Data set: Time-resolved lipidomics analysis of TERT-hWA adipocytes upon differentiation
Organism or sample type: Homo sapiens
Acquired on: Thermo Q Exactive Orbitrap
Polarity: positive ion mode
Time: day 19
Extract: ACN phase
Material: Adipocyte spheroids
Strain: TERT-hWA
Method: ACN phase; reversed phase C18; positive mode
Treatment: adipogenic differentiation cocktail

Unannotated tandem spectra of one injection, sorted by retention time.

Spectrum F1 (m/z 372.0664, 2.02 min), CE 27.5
Large: [82.9456 / 90.9773 / 97.0071 / 98.9847 / 174.9926 / 269.2675 / 327.0783]
Small: [107.9671 / 164.9207 / 268.2642]

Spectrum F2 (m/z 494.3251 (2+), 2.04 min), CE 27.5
Large: [184.0737]

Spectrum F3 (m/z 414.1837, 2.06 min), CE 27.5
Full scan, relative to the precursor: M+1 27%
Large: [66.0607 / 66.0626 / 80.9486 / 82.9456 / 90.9773 / 97.0077 / 327.0786 / 369.1252]
Small: [164.9205 / 220.9338]

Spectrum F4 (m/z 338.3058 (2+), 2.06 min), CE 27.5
Large: [66.0625 / 66.0645 / 97.0071 / 164.9209 / 222.8796 / 257.2274 / 275.2375]
Small: [60.0816 / 82.9456 / 386.7762]

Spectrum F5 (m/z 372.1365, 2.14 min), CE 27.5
Large: [82.9458 / 90.9774 / 97.0063 / 97.0097 / 98.9848 / 145.0258 / 174.9925 / 195.1176 / 269.2678 / 327.0793]

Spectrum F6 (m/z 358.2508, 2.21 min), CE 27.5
Large: [91.0549 / 97.0091 / 149.0240 / 164.9209 / 215.0840 / 222.8796 / 232.9087]
Small: [97.0058 / 175.0149 / 176.2010]

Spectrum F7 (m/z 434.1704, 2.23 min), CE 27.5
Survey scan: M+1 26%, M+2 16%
Large: [66.0617 / 97.0070 / 164.9211]
Small: [90.9775 / 181.9405 / 222.8791 / 223.0641 / 306.8529 / 308.8476 / 430.6878]

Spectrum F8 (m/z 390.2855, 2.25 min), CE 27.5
Large: [65.9288 / 80.9486 / 97.0080 / 223.0645]
Small: [90.9773 / 116.9658 / 224.0644 / 225.0435 / 226.0429 / 300.0625]

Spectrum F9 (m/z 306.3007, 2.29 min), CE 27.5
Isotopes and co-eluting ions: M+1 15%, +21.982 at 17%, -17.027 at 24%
Large: [65.9280 / 164.9209 / 219.1746]
Small: [57.0708 / 71.0864 / 90.9773 / 91.0549 / 97.0072 / 107.0708 / 180.8947]

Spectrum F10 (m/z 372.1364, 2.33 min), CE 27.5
Large: [90.9775 / 91.0581 / 97.0065 / 97.0093 / 98.9848 / 158.9644 / 174.9926 / 229.1790 / 250.9997 / 327.0790]

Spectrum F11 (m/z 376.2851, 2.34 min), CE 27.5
Large: [97.0084 / 164.9210 / 222.8795 / 253.1955 / 313.2170]
Small: [80.9485 / 97.0056 / 201.0829 / 279.3438 / 329.9430]

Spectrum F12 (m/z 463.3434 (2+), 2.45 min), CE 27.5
Large: [66.4025 / 89.0604 / 133.0863 / 177.1127]
Small: [71.0863 / 85.1020 / 97.0072 / 149.1176 / 155.0993 / 164.9209]

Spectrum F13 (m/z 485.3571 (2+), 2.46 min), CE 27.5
Large: [71.0864 / 89.0604 / 121.0653 / 133.0863 / 165.0916 / 177.1128 / 247.2063]
Small: [85.1020 / 149.1177 / 291.2329]

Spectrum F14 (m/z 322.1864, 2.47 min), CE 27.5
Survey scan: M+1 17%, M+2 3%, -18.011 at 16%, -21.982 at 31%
Large: [57.0708 / 59.0500 / 71.0864 / 85.1018 / 97.0070 / 99.0451 / 151.0968 / 187.0970 / 256.0024 / 306.6824]

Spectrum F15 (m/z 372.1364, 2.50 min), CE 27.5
Large: [90.9773 / 97.0068 / 98.9847 / 159.0418 / 164.9209 / 174.9923 / 327.0782]
Small: [51.0700 / 213.0611 / 304.8929]

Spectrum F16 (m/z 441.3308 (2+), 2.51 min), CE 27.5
Large: [66.4027 / 71.0864 / 85.1018 / 89.0604 / 90.9773 / 121.0652 / 133.0863 / 158.9646 / 177.1125]
Small: [165.0914]

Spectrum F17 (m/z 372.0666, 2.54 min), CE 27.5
Large: [65.9909 / 65.9929 / 90.9772 / 97.0079 / 98.9848 / 327.0784]
Small: [82.9456 / 98.8716 / 174.9923 / 308.9170]

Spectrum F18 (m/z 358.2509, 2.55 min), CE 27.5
Large: [65.9683 / 91.0550 / 149.0237 / 164.9210 / 215.0838 / 222.8798 / 232.9086]
Small: [90.9776 / 97.0060 / 275.1412]

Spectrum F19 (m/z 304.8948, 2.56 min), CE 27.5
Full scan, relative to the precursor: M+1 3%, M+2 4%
Large: [90.9774]
Small: [57.0708 / 59.0500 / 71.0863 / 97.0065 / 111.1174 / 112.1207]

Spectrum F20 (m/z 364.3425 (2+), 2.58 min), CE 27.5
Large: [65.8073 / 89.0604 / 90.9773 / 97.0076 / 133.0861 / 151.0969 / 164.9209 / 195.1235 / 306.8524]
Small: [73.0292]

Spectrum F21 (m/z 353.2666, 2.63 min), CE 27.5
Large: [80.9486 / 90.9773 / 158.9644 / 353.2673]
Small: [97.0084 / 121.0652 / 162.8716 / 164.9211 / 199.7840 / 216.9228]

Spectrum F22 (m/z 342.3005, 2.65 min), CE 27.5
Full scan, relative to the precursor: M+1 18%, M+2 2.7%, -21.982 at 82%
Large: [80.9486 / 90.9773 / 97.0069 / 164.9209]
Small: [93.0255 / 158.9647 / 216.9236 / 289.6794 / 301.1423 / 306.8520]

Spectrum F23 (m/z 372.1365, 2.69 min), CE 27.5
Large: [82.9456 / 90.9773 / 97.0055 / 97.0089 / 98.9847 / 174.9922 / 279.8690 / 289.2649 / 293.2557 / 327.0786]

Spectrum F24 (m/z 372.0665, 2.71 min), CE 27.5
Large: [86.9208 / 89.0602 / 90.9774 / 97.0057 / 97.0087 / 98.9847 / 168.2204 / 174.9923 / 251.0009 / 327.0791]

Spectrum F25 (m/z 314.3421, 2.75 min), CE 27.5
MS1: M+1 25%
Large: [314.3424]
Small: [91.0550 / 92.0558 / 92.0583 / 97.0056 / 97.0085 / 149.0237 / 150.0273 / 159.0211 / 279.2325]

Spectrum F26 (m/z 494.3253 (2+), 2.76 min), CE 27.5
Large: [104.1076 / 184.0739]
Small: [97.0074 / 164.9211 / 222.8796 / 232.9086 / 290.8674 / 300.8964 / 476.3148 / 494.3250]

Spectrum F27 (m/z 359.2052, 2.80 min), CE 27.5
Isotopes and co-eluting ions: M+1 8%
Large: [164.9209 / 222.8795]
Small: [80.9485 / 92.0583 / 97.0081 / 232.9084 / 341.2132]

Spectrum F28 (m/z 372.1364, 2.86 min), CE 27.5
Large: [90.9774 / 97.0066 / 98.9849 / 107.9674 / 174.9926 / 235.0497 / 263.8849 / 275.3319 / 327.0793 / 338.0988]

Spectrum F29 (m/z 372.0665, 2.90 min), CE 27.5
Large: [90.9773 / 97.0085 / 98.9849 / 106.0436 / 107.9672 / 164.9210 / 174.9926 / 210.1694 / 327.0792 / 364.7443]

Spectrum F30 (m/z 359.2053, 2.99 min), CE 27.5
Large: [164.9210 / 222.8797 / 232.9086]
Small: [91.0549 / 96.9225 / 97.0060 / 97.0091 / 341.2115]

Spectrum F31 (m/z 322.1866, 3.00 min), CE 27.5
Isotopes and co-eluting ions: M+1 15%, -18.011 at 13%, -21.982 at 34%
Large: [62.9368 / 89.0604 / 97.0068 / 103.9524 / 111.1200 / 157.0497 / 177.8285 / 180.8950 / 187.0971 / 302.2198]

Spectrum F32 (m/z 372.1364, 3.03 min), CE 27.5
Large: [65.8913 / 283.2638]
Small: [82.9457 / 90.9773 / 97.0081 / 98.9848 / 174.9926 / 251.0011 / 327.0785]

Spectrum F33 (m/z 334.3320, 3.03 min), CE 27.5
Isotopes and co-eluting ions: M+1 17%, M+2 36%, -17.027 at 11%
Large: [57.0707 / 71.0864 / 80.9486 / 90.9774 / 97.0051 / 97.0081 / 101.0117 / 164.9208 / 308.3466 / 311.1501]

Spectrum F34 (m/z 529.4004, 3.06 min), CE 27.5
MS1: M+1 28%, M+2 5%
Large: [184.0738]
Small: [86.0971]

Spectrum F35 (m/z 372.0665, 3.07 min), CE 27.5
Large: [283.2636]
Small: [82.9458 / 89.0605 / 90.9774 / 97.0073 / 98.9848 / 134.1187 / 174.9925 / 299.7538 / 327.0786]

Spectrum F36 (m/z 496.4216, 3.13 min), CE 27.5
Large: [184.0738]

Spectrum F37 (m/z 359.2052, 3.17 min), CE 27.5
Large: [164.9209 / 222.8797 / 232.9089]
Small: [90.9774 / 96.9225 / 97.0083 / 166.8891 / 342.2158]

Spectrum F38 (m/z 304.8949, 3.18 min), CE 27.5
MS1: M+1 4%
Large: [90.9774]
Small: [97.0066]

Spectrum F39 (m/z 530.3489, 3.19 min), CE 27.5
Large: [184.0739 / 185.0773]
Small: [133.1016]

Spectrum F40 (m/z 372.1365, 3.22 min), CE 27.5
Large: [90.9772 / 91.0581 / 97.0057 / 97.0087 / 98.9848 / 159.0424 / 174.9924 / 250.9999 / 283.2638 / 327.0788]

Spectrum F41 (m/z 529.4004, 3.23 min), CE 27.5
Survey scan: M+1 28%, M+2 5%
Large: [184.0738]

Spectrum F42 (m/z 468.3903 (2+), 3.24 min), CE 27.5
Large: [65.8939 / 89.0604 / 133.0863 / 177.1124 / 283.1757]
Small: [65.8958 / 71.0864 / 80.9485 / 97.0077 / 128.9539]

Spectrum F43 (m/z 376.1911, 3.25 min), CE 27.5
Large: [376.1915]
Small: [66.0011 / 97.0085 / 164.9208 / 167.0422 / 222.8795 / 234.9232 / 303.6779 / 309.2018 / 320.8733]

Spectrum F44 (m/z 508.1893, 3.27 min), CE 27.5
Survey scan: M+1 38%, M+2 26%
Large: [90.9773 / 97.0086 / 158.9644 / 164.9208 / 223.0642 / 283.0687 / 306.8524 / 492.5786 / 494.4026 / 503.1227]

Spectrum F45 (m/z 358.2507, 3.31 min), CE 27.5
Large: [91.0550 / 149.0238 / 164.9210 / 215.0838 / 222.8798]
Small: [97.0074 / 191.0712 / 232.9082 / 271.1462 / 275.1419]

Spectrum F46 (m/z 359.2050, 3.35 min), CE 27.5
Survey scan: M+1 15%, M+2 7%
Large: [164.9210 / 222.8797]
Small: [80.9487 / 91.0547 / 96.9225 / 97.0056 / 97.0085 / 232.9088 / 291.2615 / 314.0881]

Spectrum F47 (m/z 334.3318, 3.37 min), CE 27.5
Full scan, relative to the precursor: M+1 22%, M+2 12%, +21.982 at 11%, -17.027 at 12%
Large: [57.0708 / 71.0863 / 78.9281 / 80.9486 / 85.1020 / 90.9772 / 97.0086 / 164.9209 / 198.1861 / 215.1285]

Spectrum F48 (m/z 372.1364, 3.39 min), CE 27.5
Large: [55.9119 / 90.9773 / 97.0055 / 97.0084 / 98.9848 / 115.8454 / 174.9924 / 250.0483 / 251.0042 / 327.0779]

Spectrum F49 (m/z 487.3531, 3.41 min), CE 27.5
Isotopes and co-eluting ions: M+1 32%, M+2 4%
Large: [346.3339]
Small: [62.0610 / 97.0073 / 155.0108 / 315.3398]

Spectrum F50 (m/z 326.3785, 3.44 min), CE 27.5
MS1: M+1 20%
Large: [98.9848 / 326.3787]
Small: [59.0500 / 97.0063 / 159.0423 / 174.9928]

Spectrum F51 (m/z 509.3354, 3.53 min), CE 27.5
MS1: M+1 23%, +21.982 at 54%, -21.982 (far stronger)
Large: [466.2934]
Small: [90.9774 / 97.0065 / 120.9667 / 158.9644 / 195.0035 / 226.9522 / 346.3339 / 448.2824 / 509.3328]

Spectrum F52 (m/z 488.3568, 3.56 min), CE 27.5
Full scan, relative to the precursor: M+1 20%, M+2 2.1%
Large: [80.9487 / 90.9773 / 158.9645 / 216.9233 / 226.9520 / 347.3376]
Small: [62.0609 / 97.0063 / 316.3430 / 346.3343]

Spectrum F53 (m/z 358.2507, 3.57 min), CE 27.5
Large: [91.0549 / 97.0078 / 149.0238 / 164.9210 / 215.0837 / 222.8795]
Small: [90.9773 / 232.9082 / 271.1464 / 275.1423]

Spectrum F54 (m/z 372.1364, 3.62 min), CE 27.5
Large: [59.0547 / 82.9457 / 90.9773 / 97.0068 / 98.9848 / 159.0423 / 165.9771 / 174.9927 / 299.0614 / 327.0785]

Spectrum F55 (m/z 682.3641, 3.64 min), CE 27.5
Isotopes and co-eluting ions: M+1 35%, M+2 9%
Large: [97.0088 / 216.9230 / 525.1809 / 581.2439 / 637.3077]
Small: [80.9486 / 97.0054 / 158.9644 / 226.9516 / 229.0595]

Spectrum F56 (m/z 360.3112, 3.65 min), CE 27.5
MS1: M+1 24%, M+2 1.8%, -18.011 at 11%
Large: [66.0308 / 342.2153]
Small: [97.0063 / 164.9210 / 224.8763]

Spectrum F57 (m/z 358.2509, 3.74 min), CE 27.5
Large: [91.0549 / 149.0239 / 164.9210 / 215.0839 / 222.8796]
Small: [97.0086 / 159.0206 / 232.9087 / 271.1464 / 358.2462]

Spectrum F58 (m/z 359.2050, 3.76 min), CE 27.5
Large: [164.9209 / 222.8796 / 341.2119]
Small: [91.0549 / 97.0080 / 232.9083]

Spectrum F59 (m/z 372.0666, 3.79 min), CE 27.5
Large: [66.0017 / 90.9774 / 97.0068 / 98.9848 / 174.9928 / 327.0787]
Small: [65.9998 / 82.9456 / 93.9581 / 146.0279]

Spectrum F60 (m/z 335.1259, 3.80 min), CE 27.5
Large: [97.0071 / 149.0238 / 335.1262]
Small: [57.0708 / 71.0863 / 80.9486 / 82.9456 / 89.0604 / 90.9772 / 164.9208]

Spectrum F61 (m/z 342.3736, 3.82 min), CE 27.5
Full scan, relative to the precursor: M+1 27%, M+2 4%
Large: [342.3738]
Small: [66.0639 / 66.0654 / 80.9486 / 90.0920 / 90.9774 / 97.0058 / 97.0090 / 158.9647 / 164.9209]

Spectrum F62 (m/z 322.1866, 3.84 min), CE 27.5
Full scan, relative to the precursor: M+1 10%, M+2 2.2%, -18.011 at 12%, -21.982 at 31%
Large: [97.0059 / 97.0088 / 107.9673 / 128.9539 / 143.0706 / 157.0503 / 164.9211 / 180.8950 / 187.0968 / 302.1775]

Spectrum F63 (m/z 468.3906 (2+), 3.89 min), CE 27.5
Large: [66.3750 / 66.3770 / 80.9486 / 89.0604 / 128.9538 / 133.0863 / 177.1126 / 216.9234 / 283.1755]
Small: [264.9290]

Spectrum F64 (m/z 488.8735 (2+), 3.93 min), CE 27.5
Large: [80.9486 / 90.9773 / 158.9644 / 216.9232 / 226.9521]
Small: [97.0061 / 97.0094 / 164.9211 / 294.8793 / 519.0367]

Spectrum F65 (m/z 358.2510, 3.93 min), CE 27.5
Large: [91.0550 / 149.0235 / 164.9210 / 215.0835 / 222.8797]
Small: [97.0056 / 97.0087 / 209.0813 / 232.9084 / 275.1414]

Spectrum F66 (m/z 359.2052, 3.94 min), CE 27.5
Large: [66.0262 / 164.9210 / 222.8795 / 232.9087 / 341.2118]
Small: [66.0282 / 90.9772 / 96.9222 / 97.0071 / 149.0234]

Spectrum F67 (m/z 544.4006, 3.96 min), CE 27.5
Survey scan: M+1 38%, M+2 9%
Large: [57.0708 / 341.2120 / 369.2071 / 425.2697 / 481.3326]
Small: [313.1443 / 365.2482 / 379.2641 / 397.2748 / 453.3363]

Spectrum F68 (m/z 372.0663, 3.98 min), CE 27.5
Large: [82.9457 / 90.9774 / 97.0056 / 97.0086 / 98.9848 / 107.9669 / 158.9648 / 174.9926 / 251.0006 / 327.0792]

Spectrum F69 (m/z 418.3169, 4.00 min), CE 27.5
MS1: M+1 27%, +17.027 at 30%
Large: [90.9774 / 97.0061 / 164.9208 / 222.8801 / 224.8766]
Small: [174.1284 / 250.9600 / 282.8360 / 304.8524 / 340.8577]

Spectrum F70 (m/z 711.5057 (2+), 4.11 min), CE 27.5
Large: [133.0863 / 177.1125]
Small: [117.0915 / 131.0705 / 149.1178 / 155.0991 / 164.9208 / 175.0971 / 199.1256 / 221.1387]

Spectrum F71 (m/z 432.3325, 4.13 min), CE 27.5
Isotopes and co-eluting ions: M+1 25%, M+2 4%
Large: [65.8915 / 65.8935 / 90.9773 / 97.0073 / 158.9645 / 164.9210 / 306.8518]
Small: [89.0603 / 227.9556 / 311.2958]

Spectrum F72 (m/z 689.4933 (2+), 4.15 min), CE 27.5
Large: [133.0863 / 177.1125]
Small: [97.1018 / 117.0916 / 124.0811 / 131.0705 / 149.1175 / 175.0967 / 199.1259 / 221.1385]

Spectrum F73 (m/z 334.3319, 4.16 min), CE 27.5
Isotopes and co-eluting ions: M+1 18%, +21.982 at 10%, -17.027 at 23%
Large: [57.0708 / 59.0500 / 71.0863 / 73.0291 / 80.9485 / 85.1018 / 87.0447 / 89.0603 / 97.0073 / 164.9207]

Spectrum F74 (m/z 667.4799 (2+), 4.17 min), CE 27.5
Large: [133.0863 / 177.1126]
Small: [102.0682 / 117.0915 / 124.0810 / 149.1175 / 155.0995 / 175.0972 / 199.1258 / 221.1389]

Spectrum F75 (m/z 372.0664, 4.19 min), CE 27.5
Large: [60.0816 / 90.9772 / 97.0074 / 98.9847 / 174.9925 / 251.0005 / 327.0779]
Small: [73.0294 / 82.9457 / 281.7429]

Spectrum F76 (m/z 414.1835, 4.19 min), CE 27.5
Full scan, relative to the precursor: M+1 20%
Large: [80.9486 / 82.9457 / 90.9774 / 97.0056 / 97.0085 / 248.8228 / 272.0656 / 306.2224 / 327.0792 / 369.1258]

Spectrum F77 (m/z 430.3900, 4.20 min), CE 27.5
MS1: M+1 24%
Large: [90.9773 / 158.9644 / 226.9518 / 311.2950]
Small: [430.3898]

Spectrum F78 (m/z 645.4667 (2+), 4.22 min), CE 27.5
Large: [89.0604 / 133.0863 / 177.1126]
Small: [97.1017 / 117.0916 / 131.0708 / 149.1177 / 155.0994 / 221.1391 / 373.2120]

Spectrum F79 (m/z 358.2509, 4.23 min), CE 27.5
Large: [66.0017 / 91.0549 / 149.0237 / 164.9209 / 215.0836 / 222.8797]
Small: [65.9998 / 97.0085 / 232.9086 / 275.1411]

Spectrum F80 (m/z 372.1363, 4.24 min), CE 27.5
Large: [82.9456 / 90.9773 / 97.0069 / 98.9847 / 174.9925 / 235.0500 / 251.0006 / 327.0787]
Small: [208.8340 / 253.2080]

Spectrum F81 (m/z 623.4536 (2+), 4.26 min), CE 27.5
Large: [89.0604 / 133.0863 / 177.1126]
Small: [87.0448 / 117.0915 / 124.0811 / 131.0706 / 149.1177 / 155.0992 / 221.1385]

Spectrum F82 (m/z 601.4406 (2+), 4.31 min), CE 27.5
Large: [89.0604 / 133.0863 / 177.1126]
Small: [85.1019 / 87.0448 / 97.1018 / 117.0916 / 149.1177 / 199.1258 / 221.1387]

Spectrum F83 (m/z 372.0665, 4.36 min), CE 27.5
Large: [82.9456 / 90.9773 / 91.0581 / 97.0066 / 98.9848 / 174.9928 / 251.0005 / 285.0105 / 286.0109 / 327.0787]

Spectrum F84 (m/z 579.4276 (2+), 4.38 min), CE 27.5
Large: [89.0604 / 133.0863 / 177.1126]
Small: [85.1019 / 87.0448 / 97.1018 / 117.0915 / 149.1177 / 155.0993 / 221.1388]

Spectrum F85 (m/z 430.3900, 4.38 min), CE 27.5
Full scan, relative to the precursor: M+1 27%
Large: [90.9773 / 158.9645 / 226.9520 / 311.2951]
Small: [80.9487 / 294.8795 / 430.3904]

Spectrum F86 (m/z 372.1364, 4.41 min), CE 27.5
Large: [82.9457 / 90.9773 / 91.0581 / 97.0063 / 98.9848 / 133.1048 / 174.9930 / 251.0008 / 327.0783 / 356.0697]

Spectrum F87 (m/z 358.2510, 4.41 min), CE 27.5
Large: [91.0549 / 149.0238 / 164.9210 / 215.0835 / 222.8796 / 232.9084]
Small: [97.0054 / 97.0088 / 159.0207 / 275.1414]

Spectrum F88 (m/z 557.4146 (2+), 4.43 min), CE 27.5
Large: [85.1020 / 89.0604 / 133.0863 / 177.1126]
Small: [87.0448 / 117.0915 / 149.1177 / 199.1260 / 221.1388 / 226.9523]

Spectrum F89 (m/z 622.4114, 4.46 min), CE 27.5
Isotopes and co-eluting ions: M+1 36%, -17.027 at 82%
Large: [475.2504 / 531.3124]
Small: [59.0346 / 90.9773 / 96.0836 / 97.0082 / 136.0217 / 232.9075 / 419.1867 / 512.5919]

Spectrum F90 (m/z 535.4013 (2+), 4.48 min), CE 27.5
Large: [89.0605 / 133.0864 / 177.1126]
Small: [80.0552 / 85.1019 / 87.0448 / 117.0916 / 149.1178 / 155.0993 / 221.1391]

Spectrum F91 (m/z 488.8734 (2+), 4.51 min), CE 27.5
Large: [80.9486 / 90.9773 / 158.9644 / 216.9232 / 226.9520]
Small: [97.0065 / 189.0412 / 219.0656 / 294.8799]

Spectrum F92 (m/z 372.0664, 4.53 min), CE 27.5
Large: [66.0277 / 97.0076 / 98.9847 / 174.9925 / 327.0785]
Small: [82.9456 / 90.9774 / 91.0580 / 107.9673 / 183.8321]

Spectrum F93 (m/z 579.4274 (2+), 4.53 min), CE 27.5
Large: [87.0448 / 89.0604 / 133.0863 / 177.1124]
Small: [85.1019 / 97.0061 / 97.0090 / 117.0916 / 124.0812 / 149.1176]

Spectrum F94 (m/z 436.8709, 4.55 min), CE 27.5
Large: [71.0864 / 149.0237 / 164.9209 / 167.0342 / 232.9083]
Small: [57.0708 / 150.0269 / 191.0708 / 209.0813 / 300.8960]

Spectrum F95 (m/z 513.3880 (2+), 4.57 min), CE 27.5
Large: [89.0604 / 133.0863 / 177.1125]
Small: [71.0864 / 85.1019 / 87.0448 / 117.0915 / 149.1176 / 199.1255 / 221.1387]

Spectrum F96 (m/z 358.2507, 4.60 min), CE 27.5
Large: [66.0029 / 91.0550 / 149.0236 / 164.9209 / 215.0839 / 222.8795]
Small: [97.0075 / 232.9086 / 271.1461 / 275.1415]

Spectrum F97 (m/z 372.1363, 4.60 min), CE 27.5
Large: [82.9456 / 90.9772 / 91.0580 / 97.0066 / 98.9849 / 107.9674 / 133.1014 / 174.9926 / 242.0445 / 327.0778]

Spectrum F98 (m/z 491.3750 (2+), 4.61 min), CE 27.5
Large: [71.0864 / 89.0604 / 133.0863 / 177.1126]
Small: [85.1019 / 87.0448 / 102.0682 / 149.1177 / 155.0992 / 221.1390]

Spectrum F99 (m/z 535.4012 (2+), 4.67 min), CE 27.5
Large: [89.0604 / 133.0863 / 177.1124]
Small: [85.1019 / 87.0448 / 97.0053 / 97.0085 / 117.0914 / 149.1175 / 757.9036]

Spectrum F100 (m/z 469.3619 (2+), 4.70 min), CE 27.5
Large: [71.0864 / 89.0604 / 133.0863 / 177.1126]
Small: [66.0293 / 85.1019 / 87.0448 / 149.1176 / 199.1256 / 221.1387]

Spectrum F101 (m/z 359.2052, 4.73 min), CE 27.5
Large: [164.9209 / 222.8796]
Small: [91.0548 / 96.9223 / 97.0059 / 97.0091 / 232.9082 / 341.2112]

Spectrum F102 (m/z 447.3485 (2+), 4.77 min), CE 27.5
Large: [71.0864 / 85.1019 / 89.0604 / 133.0863 / 158.9644 / 177.1126 / 226.9521]
Small: [66.5756 / 90.9773 / 149.1177]

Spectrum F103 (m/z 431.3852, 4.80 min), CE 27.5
Large: [90.9774 / 158.9645 / 226.9520]
Small: [65.9793 / 65.9813 / 97.0066 / 159.9685 / 227.9555 / 312.2992 / 390.2127]

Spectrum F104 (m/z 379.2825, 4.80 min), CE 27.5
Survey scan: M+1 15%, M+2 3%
Large: [90.9773 / 106.9512 / 107.9674 / 158.9647 / 164.9210 / 379.2828]
Small: [89.0607 / 97.0081 / 174.9389 / 185.0816]

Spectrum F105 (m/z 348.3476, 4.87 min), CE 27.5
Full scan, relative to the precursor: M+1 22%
Large: [65.9482 / 65.9501 / 97.0077 / 164.9209 / 222.8792]
Small: [73.0293 / 80.9486 / 82.9455 / 89.0605 / 264.1909]

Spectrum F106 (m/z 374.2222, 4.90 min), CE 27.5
Large: [374.2226]
Small: [90.9775 / 97.0085 / 98.9848 / 102.1285 / 164.9210 / 174.9928 / 176.9897 / 213.1855 / 306.8527]

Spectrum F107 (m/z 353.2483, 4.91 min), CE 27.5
Large: [57.0708 / 80.9486 / 90.9774 / 158.9645 / 297.1855]
Small: [97.0072 / 216.9231 / 241.1228 / 338.2199 / 353.2450]

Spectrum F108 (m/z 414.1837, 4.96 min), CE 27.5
Large: [189.0163 / 301.1417 / 302.1452]
Small: [66.0484 / 66.0504 / 90.9773 / 97.0084 / 102.1284 / 171.0057 / 190.0197]

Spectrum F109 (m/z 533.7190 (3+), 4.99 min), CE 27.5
Large: [133.0864 / 177.1125 / 379.1685]
Small: [199.1256 / 221.1385 / 261.6596 / 587.8513 / 643.5272 / 1189.7937 / 1232.4995]

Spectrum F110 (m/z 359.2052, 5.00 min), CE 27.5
Large: [164.9209 / 222.8795]
Small: [97.0063 / 97.0091 / 215.0830 / 232.9077 / 341.2118]

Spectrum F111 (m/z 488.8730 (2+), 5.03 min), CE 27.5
Large: [80.9486 / 90.9773 / 158.9644 / 216.9231 / 226.9519]
Small: [97.0057 / 97.0090 / 198.9566]

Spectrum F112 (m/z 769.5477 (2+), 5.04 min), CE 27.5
Large: [133.0863 / 177.1126]
Small: [117.0915 / 131.0706 / 175.0972 / 199.1256 / 221.1389 / 226.9516 / 228.6877 / 413.2679]

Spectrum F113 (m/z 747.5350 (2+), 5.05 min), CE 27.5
Large: [133.0863 / 177.1126]
Small: [117.0915 / 124.0811 / 131.0707 / 134.0897 / 155.0997 / 175.0970 / 199.1257 / 221.1392]

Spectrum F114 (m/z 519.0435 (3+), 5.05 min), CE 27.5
Large: [128.9534 / 133.0862 / 177.1125 / 362.1882 / 418.2508 / 474.3133]
Small: [254.5113 / 299.0627 / 1019.7469 / 1425.7660]

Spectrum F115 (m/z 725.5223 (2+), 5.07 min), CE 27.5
Large: [117.0915 / 133.0863 / 177.1126]
Small: [124.0810 / 131.0706 / 134.0897 / 146.0943 / 149.1175 / 155.0992 / 221.1391]

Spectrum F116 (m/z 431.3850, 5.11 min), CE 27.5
Large: [90.9773 / 158.9645 / 226.9519]
Small: [95.0862]

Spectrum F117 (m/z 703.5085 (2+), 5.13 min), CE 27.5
Large: [133.0863 / 177.1125]
Small: [97.1017 / 102.0681 / 117.0915 / 131.0706 / 175.0969 / 199.1255 / 221.1389 / 226.9519]

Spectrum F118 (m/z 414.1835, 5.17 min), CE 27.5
Large: [65.9677 / 189.0163 / 301.1418 / 302.1449]
Small: [97.0061 / 102.1283 / 171.0056 / 172.0090 / 190.0192 / 327.0785]
